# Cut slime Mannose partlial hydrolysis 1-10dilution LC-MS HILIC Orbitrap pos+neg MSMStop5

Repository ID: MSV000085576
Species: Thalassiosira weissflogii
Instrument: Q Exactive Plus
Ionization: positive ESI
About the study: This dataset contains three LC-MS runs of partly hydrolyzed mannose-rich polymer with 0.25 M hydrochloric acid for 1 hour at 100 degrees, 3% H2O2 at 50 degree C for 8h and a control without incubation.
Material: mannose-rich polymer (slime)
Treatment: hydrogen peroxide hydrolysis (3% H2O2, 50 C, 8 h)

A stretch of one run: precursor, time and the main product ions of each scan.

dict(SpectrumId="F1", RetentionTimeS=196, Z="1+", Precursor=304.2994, ms2={58.066: 0.04, 91.055: 0.16, 113.060: 0.05, 200.926: 0.02, 212.237: 0.16, 213.240: 0.02, 218.936: 0.03, 262.901: 0.02, 280.910: 0.07, 304.300: 1.00})

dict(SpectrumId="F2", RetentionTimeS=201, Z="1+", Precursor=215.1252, ms2={57.071: 0.01, 80.948: 0.30, 90.977: 0.11, 95.050: 0.02, 141.001: 0.10, 155.070: 0.02, 158.027: 0.06, 173.082: 0.03, 213.110: 0.03, 215.126: 1.00})

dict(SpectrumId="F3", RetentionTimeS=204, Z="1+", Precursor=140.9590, ms2={116.972: 0.13, 118.967: 0.07, 121.040: 0.14, 139.050: 0.06, 139.076: 0.01, 140.959: 1.00})

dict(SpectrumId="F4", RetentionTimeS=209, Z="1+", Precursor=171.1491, ms2={72.045: 0.16, 83.086: 0.04, 89.071: 0.44, 107.086: 0.02, 109.101: 0.03, 153.091: 0.03, 171.149: 1.00})

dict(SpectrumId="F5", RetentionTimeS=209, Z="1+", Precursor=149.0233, ms2={64.928: 0.06, 105.954: 0.04, 121.029: 0.11, 123.965: 0.59, 124.968: 0.07, 149.023: 1.00})

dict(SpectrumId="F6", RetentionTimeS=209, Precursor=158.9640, ms2={57.071: 0.05, 90.977: 1.00, 102.092: 0.30, 114.066: 0.04, 157.084: 0.05})

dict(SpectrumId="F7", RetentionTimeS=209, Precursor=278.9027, ms2={59.050: 0.04, 87.045: 0.04, 101.060: 0.02, 140.959: 0.35, 141.959: 0.04, 142.956: 0.02, 149.023: 0.14, 162.941: 0.10, 218.936: 0.03, 278.903: 1.00})

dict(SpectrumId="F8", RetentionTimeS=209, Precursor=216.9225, ms2={80.948: 0.60, 82.945: 0.09, 90.977: 0.25, 155.070: 0.05, 173.081: 0.06, 200.926: 0.37, 215.125: 1.00})

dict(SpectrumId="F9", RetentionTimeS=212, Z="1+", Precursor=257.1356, ms2={57.070: 0.01, 68.015: 0.02, 71.086: 0.01, 98.984: 0.02, 140.959: 0.08, 144.174: 0.05, 197.115: 0.02, 238.882: 0.07, 255.252: 0.06, 257.136: 1.00})

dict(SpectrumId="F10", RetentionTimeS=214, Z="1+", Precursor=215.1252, ms2={57.071: 0.01, 80.948: 0.31, 88.076: 0.02, 90.977: 0.10, 141.000: 0.06, 155.070: 0.02, 158.027: 0.04, 173.081: 0.02, 213.110: 0.03, 215.125: 1.00})

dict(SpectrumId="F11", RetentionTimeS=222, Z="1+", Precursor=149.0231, ms2={64.928: 0.06, 105.954: 0.05, 121.029: 0.09, 123.965: 0.54, 124.969: 0.06, 146.980: 0.03, 149.023: 1.00})

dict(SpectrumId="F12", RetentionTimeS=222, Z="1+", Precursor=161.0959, ms2={90.977: 0.18, 91.980: 0.15, 103.095: 0.11, 114.066: 0.18, 117.070: 0.06, 119.086: 0.11, 133.065: 0.49, 159.117: 0.17, 159.157: 0.90, 161.096: 1.00})
